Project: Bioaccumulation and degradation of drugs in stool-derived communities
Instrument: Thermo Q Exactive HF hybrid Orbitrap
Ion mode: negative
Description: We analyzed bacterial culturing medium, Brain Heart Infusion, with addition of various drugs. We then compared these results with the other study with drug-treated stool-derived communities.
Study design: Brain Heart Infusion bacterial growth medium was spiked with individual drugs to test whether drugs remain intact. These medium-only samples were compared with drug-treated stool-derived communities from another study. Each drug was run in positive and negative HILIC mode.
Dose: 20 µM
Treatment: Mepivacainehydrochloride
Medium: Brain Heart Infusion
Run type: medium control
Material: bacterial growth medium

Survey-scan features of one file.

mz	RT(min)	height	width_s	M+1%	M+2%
216.930	2.06	2.6e5	6	-	-
439.139	2.06	2.1e5	3	-	-
268.032	2.06	1.9e5	5	-	-
496.315	2.06	1.4e5	3	-	-
433.246	2.06	1.3e5	4	-	-
226.862	2.07	1.1e6	3	-	-
144.909	2.07	7.8e5	3	-	-
192.077	2.07	6.0e5	3	-	-
225.865	2.07	2.3e5	2	-	-
246.848	2.07	2.2e5	3	-	-
187.941	2.07	1.8e5	16	-	-
143.901	2.07	1.4e5	2	-	-
116.071	2.08	7.4e5	2	-	-
306.157	2.08	3.7e5	2	-	-
80.964	2.08	2.7e5	3	-	-
575.203	2.08	2.5e5	3	27	-
352.163	2.08	2.4e5	3	-	-
523.124	2.08	1.9e5	2	-	-
373.069	2.08	1.5e6	3	14	7
519.159	2.08	1.2e6	3	25	8
467.080	2.08	9.7e5	2	20	-
267.092	2.08	9.5e5	2	11	-
322.072	2.08	8.3e5	3	10	-
231.932	2.08	7.4e5	22	-	-
634.325	2.08	6.8e5	4	42	-
165.076	2.08	6.7e5	3	6	10
240.099	2.08	5.0e5	3	-	-
412.209	2.08	4.7e5	2	19	-
295.053	2.08	4.2e5	3	-	-
211.082	2.08	3.2e5	3	-	-
421.137	2.08	3.1e5	2	24	-
332.114	2.08	2.0e5	2	-	-
313.098	2.08	1.9e5	2	-	-
358.083	2.08	1.8e5	2	-	-
487.187	2.08	1.7e5	3	-	-
297.049	2.08	1.4e5	3	-	-
125.024	2.08	1.4e5	3	-	-
279.070	2.08	1.3e5	2	-	-
173.056	2.09	1.2e6	3	6	6
143.045	2.09	3.2e5	3	-	-
537.240	2.09	2.8e5	2	-	-
391.149	2.09	2.7e5	2	20	-
215.086	2.09	2.1e5	6	-	-
588.308	2.09	1.8e5	2	-	-
145.991	2.09	1.6e5	4	-	-
316.167	2.10	1.1e6	2	19	-
509.237	2.10	5.1e5	2	-	-
442.218	2.10	3.8e5	3	26	-
404.113	2.10	3.2e5	3	-	-
763.372	2.10	1.7e5	2	-	-
685.361	2.10	1.6e5	2	-	-
191.002	2.10	1.5e5	3	-	-
359.108	2.10	1.3e5	3	-	-
375.121	2.10	2.6e5	3	-	-
527.157	2.10	2.2e5	2	21	-
364.201	2.10	2.1e5	4	-	-
539.267	2.10	1.7e5	2	-	-
413.277	2.10	1.4e5	6	-	-
391.221	2.10	1.3e5	4	-	-
441.236	2.11	9.8e5	3	23	-
245.114	2.11	9.8e5	4	11	-
116.071	2.11	8.4e5	18	-	-
671.306	2.11	3.2e5	4	-	-
246.098	2.11	3.0e5	3	-	-
493.188	2.11	2.9e5	2	-	-
303.050	2.11	2.3e5	3	-	-
125.035	2.11	2.0e5	3	-	-
454.232	2.11	1.8e5	2	-	-
501.185	2.11	1.6e5	2	-	-
498.257	2.11	1.4e5	3	-	-
558.224	2.11	1.4e5	2	-	-
477.213	2.11	1.3e5	2	-	-
625.336	2.12	1.4e6	3	38	8
259.130	2.12	7.4e5	4	15	-
234.101	2.12	6.0e5	3	-	-
153.066	2.12	3.1e5	3	-	-
281.125	2.12	2.1e5	3	-	-
264.076	2.12	1.9e5	3	-	-
135.030	2.12	1.4e5	3	-	-
326.209	2.13	1.5e6	6	19	-
261.055	2.13	6.8e5	3	13	-
61.987	2.13	5.3e5	3	-	-
378.143	2.13	4.1e5	4	20	-
264.088	2.13	4.0e5	3	20	-
100.003	2.13	3.1e5	3	-	-
429.218	2.13	2.2e5	4	-	-
385.246	2.13	2.0e5	3	-	-
392.220	2.13	1.9e5	4	-	-
361.136	2.13	1.7e5	3	-	-
443.179	2.13	1.5e5	3	-	-
264.055	2.13	1.4e5	3	-	-
681.348	2.13	1.3e5	2	-	-
314.184	2.13	1.2e6	3	14	-
139.984	2.13	1.1e6	3	-	-
342.167	2.13	1.0e6	3	16	-
219.008	2.13	4.4e5	3	-	-
358.181	2.13	3.4e5	7	27	-
203.067	2.13	2.9e5	6	-	-
412.134	2.13	2.4e5	3	-	-
348.193	2.13	2.3e5	3	-	-
587.330	2.13	1.5e5	3	-	-
440.201	2.13	1.4e5	4	-	-
295.112	2.14	8.1e5	3	17	-
526.234	2.14	3.5e5	2	-	-
322.131	2.14	3.2e5	2	26	-
317.135	2.14	1.7e5	3	-	-
195.113	2.15	1.5e5	2	-	-
344.146	2.15	8.1e5	2	15	-
302.151	2.15	5.7e5	3	-	-
61.987	2.15	4.8e5	2	-	-
424.184	2.15	4.2e5	3	-	-
215.140	2.15	2.3e5	3	-	-
536.262	2.15	1.8e5	2	-	-
280.083	2.15	1.5e5	4	-	-
678.384	2.15	1.4e5	3	-	-
296.100	2.16	5.9e5	2	-	-
233.037	2.16	5.4e5	5	-	-
428.202	2.16	3.3e5	2	-	-
477.272	2.16	3.1e5	2	-	-
603.266	2.16	2.4e5	2	-	-
367.163	2.16	2.3e5	2	-	-
505.194	2.16	2.2e5	5	-	-
333.029	2.16	2.2e5	2	-	-
439.209	2.16	2.1e5	5	-	-
552.268	2.16	1.9e5	2	-	-
470.214	2.16	1.7e5	2	-	-
128.959	2.16	1.5e5	13	-	-
399.261	2.16	1.4e5	4	-	-
415.220	2.16	1.4e5	5	-	-
437.277	2.17	1.1e6	5	21	-
360.195	2.17	5.6e5	4	-	-
246.098	2.17	2.9e5	6	-	-
383.194	2.17	2.3e5	5	-	-
522.330	2.17	2.2e5	4	-	-
579.352	2.17	2.1e5	2	-	-
463.211	2.17	1.8e5	2	-	-
443.288	2.17	1.3e5	3	-	-
151.060	2.18	5.0e5	3	-	-
396.171	2.18	3.3e5	3	-	-
219.088	2.18	3.0e5	2	-	-
233.060	2.18	1.5e5	4	-	-
193.815	2.18	7.9e5	3	-	-
228.088	2.18	4.6e5	3	-	-
197.066	2.18	3.6e5	3	-	-
419.170	2.18	2.4e5	3	-	-
255.065	2.18	1.8e5	3	-	-
285.000	2.18	1.8e5	5	-	-
265.075	2.18	1.5e5	2	-	-
350.185	2.19	1.2e6	4	19	36
258.819	2.19	3.4e5	2	-	-
353.147	2.19	3.0e5	2	-	-
486.203	2.19	3.0e5	2	-	-
257.151	2.19	2.8e5	2	-	-
253.827	2.19	2.8e5	2	-	-
256.822	2.19	2.7e5	2	-	-
125.872	2.19	2.5e5	2	-	-
151.039	2.19	2.3e5	3	-	-
401.204	2.19	2.3e5	3	-	-
315.156	2.19	2.1e5	5	-	-
262.072	2.19	2.0e5	2	-	-
394.158	2.19	2.0e5	2	-	-
261.813	2.19	1.9e5	2	-	-
370.099	2.19	1.7e5	2	-	-
127.869	2.19	1.6e5	3	-	-
411.261	2.19	1.6e5	4	-	-
398.169	2.19	1.4e5	3	-	-
246.044	2.19	1.3e5	3	-	-
180.066	2.20	1.1e6	3	-	-
227.049	2.20	8.8e5	3	-	-
259.049	2.20	8.0e5	2	-	-
92.927	2.20	7.2e5	3	-	-
230.114	2.20	7.1e5	3	-	-
545.283	2.20	6.8e5	3	26	-
426.236	2.20	5.4e5	2	-	-
360.133	2.20	5.0e5	3	-	-
98.798	2.20	4.8e5	2	-	-
98.800	2.20	3.8e5	2	-	-
205.073	2.20	3.7e5	2	-	-
201.088	2.20	3.6e5	3	-	-
221.903	2.20	3.5e5	3	-	-
214.072	2.20	3.5e5	7	-	-
239.044	2.20	3.3e5	3	-	-
292.096	2.20	3.3e5	2	-	-
261.046	2.20	3.2e5	2	-	-
133.015	2.20	3.2e5	2	-	-
413.205	2.20	2.7e5	4	-	-
302.162	2.20	2.6e5	3	-	-
473.254	2.20	2.5e5	4	-	-
192.033	2.20	2.5e5	3	-	-
333.130	2.20	2.4e5	6	-	-
435.239	2.20	2.3e5	3	-	-
301.140	2.20	2.3e5	4	-	-
295.052	2.20	2.2e5	3	-	-
308.102	2.20	2.2e5	3	-	-
359.146	2.20	2.1e5	6	-	-
232.119	2.20	1.9e5	2	-	-
386.194	2.20	1.8e5	3	-	-
462.213	2.20	1.8e5	2	-	-
271.094	2.20	1.6e5	2	-	-
396.155	2.20	1.4e5	2	-	-
402.118	2.20	1.4e6	2	-	-
356.129	2.20	1.4e6	3	20	-
392.106	2.20	1.3e6	3	16	38
256.119	2.20	1.2e6	3	-	-
302.151	2.20	1.0e6	2	22	-
592.291	2.20	8.0e5	2	-	-
463.197	2.20	7.9e5	2	26	44
266.092	2.20	7.8e5	3	-	-
197.012	2.20	7.5e5	5	-	-
338.139	2.20	7.3e5	2	-	-
380.196	2.20	6.4e5	2	26	34
324.157	2.20	5.9e5	5	-	-
338.128	2.20	5.7e5	2	-	-
374.115	2.20	5.4e5	2	-	-
234.044	2.20	5.2e5	2	-	-
94.924	2.20	5.0e5	5	-	-
166.017	2.20	5.0e5	2	-	-
344.219	2.20	4.8e5	4	-	-
230.067	2.20	4.2e5	3	-	-
230.153	2.20	4.2e5	3	-	-
272.125	2.20	3.8e5	3	-	-
602.332	2.20	3.8e5	2	-	-
116.017	2.20	3.5e5	2	-	-
301.070	2.20	3.2e5	2	-	-
285.146	2.20	2.9e5	2	-	-
469.230	2.20	2.9e5	3	-	-
269.037	2.20	2.8e5	2	-	-
254.016	2.20	2.8e5	2	-	-
362.130	2.20	2.7e5	2	-	-
289.140	2.20	2.7e5	3	-	-
174.839	2.20	2.6e5	2	-	-
268.088	2.20	2.5e5	3	-	-
164.796	2.20	2.4e5	5	-	-
594.288	2.20	2.4e5	3	-	-
348.193	2.20	2.2e5	3	-	-
212.033	2.20	2.1e5	2	-	-
226.108	2.20	2.0e5	3	-	-
241.119	2.20	2.0e5	3	-	-
451.139	2.20	1.9e5	2	-	-
256.130	2.20	1.9e5	2	-	-
386.157	2.20	1.9e5	3	-	-
213.088	2.20	1.7e5	5	-	-
369.106	2.20	1.6e5	5	-	-
260.078	2.20	1.5e5	3	-	-
454.231	2.20	1.4e5	6	-	-
137.071	2.20	1.4e5	3	-	-
551.284	2.20	1.3e5	3	-	-
161.842	2.21	1.3e6	5	-	-
177.040	2.21	1.0e6	4	-	-
127.025	2.21	9.7e5	2	-	-
427.220	2.21	8.5e5	3	-	-
687.420	2.21	7.5e5	3	40	-
210.931	2.21	6.3e5	3	-	-
227.033	2.21	5.5e5	2	-	-
132.945	2.21	5.0e5	4	-	-
159.845	2.21	4.9e5	4	-	-
407.113	2.21	4.8e5	2	-	-
183.015	2.21	4.5e5	3	-	-
482.298	2.21	3.6e5	3	-	-
285.076	2.21	3.5e5	3	-	-
185.165	2.21	3.0e5	3	-	-
168.831	2.21	2.8e5	2	-	-
320.125	2.21	2.5e5	3	-	-
164.873	2.21	2.1e5	3	-	-
270.146	2.21	2.0e5	3	-	-
66.283	2.21	1.9e5	3	-	-
302.066	2.21	1.8e5	2	-	-
74.536	2.21	1.6e5	3	-	-
83.530	2.21	1.6e5	3	-	-
74.535	2.21	1.6e5	3	-	-
407.207	2.21	1.5e5	3	-	-
83.529	2.21	1.5e5	3	-	-
353.112	2.21	1.5e5	4	-	-
482.263	2.21	1.4e5	2	-	-
96.969	2.22	1.5e6	4	-	-
336.170	2.22	1.5e6	5	14	26
564.260	2.22	1.2e6	3	33	39
453.195	2.22	6.9e5	3	24	-
557.332	2.22	4.3e5	2	-	-
274.141	2.22	2.9e5	3	-	-
352.128	2.22	2.7e5	3	-	-
651.326	2.22	2.6e5	3	-	-
219.008	2.22	2.5e5	2	-	-
360.178	2.22	2.5e5	3	-	-
172.957	2.22	2.3e5	3	-	-
185.031	2.22	1.7e5	4	-	-
136.891	2.23	8.1e5	4	-	-
417.217	2.23	7.2e5	3	-	-
70.945	2.23	6.6e5	3	-	-
140.975	2.23	5.7e5	3	-	-
72.942	2.23	5.3e5	3	-	-
429.182	2.23	5.3e5	4	26	-
135.894	2.23	3.8e5	4	-	-
261.055	2.23	3.4e5	3	-	-
372.144	2.23	3.3e5	3	-	-
264.099	2.23	2.9e5	3	-	-
193.979	2.23	2.8e5	3	-	-
328.113	2.23	2.3e5	2	-	-
374.140	2.23	1.7e5	3	-	-
132.899	2.23	1.4e5	3	-	-
290.139	2.23	6.5e5	2	-	-
332.126	2.23	5.0e5	3	-	-
142.972	2.23	4.4e5	3	-	-
327.135	2.23	3.9e5	3	-	-
87.972	2.23	3.5e5	3	-	-
326.115	2.23	3.5e5	3	-	-
195.976	2.23	2.9e5	3	-	-
115.920	2.23	2.4e5	6	-	-
370.099	2.23	2.1e5	2	-	-
292.136	2.23	1.6e5	2	-	-
78.958	2.23	1.5e5	3	-	-
197.973	2.23	1.5e5	2	-	-
82.971	2.24	1.3e6	3	-	-
368.102	2.24	6.1e5	3	-	-
363.112	2.24	2.5e5	2	-	-
89.969	2.24	2.1e5	3	-	-
102.019	2.24	1.5e5	4	-	-
329.127	2.25	1.0e6	3	23	32
108.901	2.25	7.1e5	1	-	-
158.045	2.25	4.9e5	2	-	-
279.099	2.25	3.1e5	3	-	-
159.029	2.25	2.4e5	4	-	-
154.868	2.25	1.7e5	5	-	-
139.998	2.25	1.6e5	3	-	-
226.049	2.25	1.4e5	2	-	-
193.090	2.25	1.3e5	2	-	-
166.832	2.25	1.5e6	5	-	-
200.067	2.25	1.3e6	2	-	-
155.865	2.25	9.0e5	5	-	-
221.024	2.25	8.7e5	2	-	-
328.094	2.25	8.4e5	2	-	-
362.185	2.25	7.3e5	2	-	-
238.041	2.25	6.1e5	2	-	-
170.056	2.25	5.8e5	2	-	-
231.098	2.25	5.8e5	4	-	-
370.154	2.25	5.7e5	2	-	-
488.262	2.25	5.5e5	2	-	-
334.177	2.25	5.5e5	2	-	-
373.177	2.25	5.3e5	2	-	-
228.037	2.25	4.8e5	2	-	-
152.002	2.25	4.6e5	2	-	-
330.167	2.25	4.5e5	2	-	-
290.104	2.25	4.2e5	2	-	-
212.056	2.25	3.4e5	3	-	-
309.109	2.25	3.4e5	2	-	-
319.094	2.25	3.2e5	2	-	-
198.808	2.25	3.1e5	2	-	-
247.076	2.25	3.0e5	2	-	-
425.192	2.25	3.0e5	2	-	-
247.039	2.25	2.6e5	2	-	-
172.842	2.25	2.5e5	1	-	-
265.083	2.25	2.5e5	2	-	-
197.757	2.25	2.3e5	3	-	-
146.045	2.25	2.3e5	5	-	-
443.288	2.25	2.1e5	2	-	-
217.083	2.25	2.0e5	4	-	-
229.083	2.25	1.9e5	2	-	-
134.864	2.25	1.9e5	6	-	-
231.044	2.25	1.8e5	5	-	-
124.991	2.25	1.7e5	2	-	-
285.157	2.25	1.6e5	2	-	-
479.264	2.25	1.3e5	6	-	-
245.114	2.26	1.3e6	2	-	-
207.836	2.26	1.3e6	1	-	-
182.031	2.26	1.2e6	2	-	-
252.057	2.26	1.1e6	1	-	-
205.839	2.26	9.9e5	1	-	-
160.878	2.26	9.6e5	2	-	-
162.877	2.26	8.9e5	4	-	-
366.180	2.26	8.1e5	2	-	-
300.157	2.26	7.9e5	2	-	-
527.192	2.26	6.6e5	1	-	-
215.067	2.26	5.9e5	2	-	-
247.049	2.26	5.9e5	2	-	-
221.033	2.26	5.0e5	2	-	-
423.181	2.26	5.0e5	2	40	-
257.114	2.26	4.7e5	2	-	-
320.102	2.26	4.7e5	2	-	-
407.151	2.26	4.7e5	1	-	-
316.151	2.26	4.6e5	5	-	-
164.002	2.26	4.6e5	2	-	-
254.067	2.26	4.5e5	2	-	-
167.001	2.26	4.5e5	2	-	-
483.246	2.26	4.1e5	4	-	-
442.231	2.26	3.7e5	1	-	-
209.833	2.26	3.5e5	1	-	-
322.118	2.26	3.4e5	2	-	-
462.246	2.26	3.4e5	3	-	-
164.875	2.26	3.0e5	1	-	-
132.867	2.26	2.8e5	6	-	-
112.039	2.26	2.7e5	2	-	-
183.082	2.26	2.7e5	7	-	-
491.214	2.26	2.7e5	2	-	-
495.205	2.26	2.6e5	2	-	-
245.078	2.26	2.6e5	2	-	-
197.860	2.26	2.4e5	1	-	-
449.181	2.26	2.2e5	2	-	-
299.016	2.26	1.9e5	6	-	-
451.178	2.26	1.7e5	2	-	-
167.082	2.26	1.7e5	2	-	-
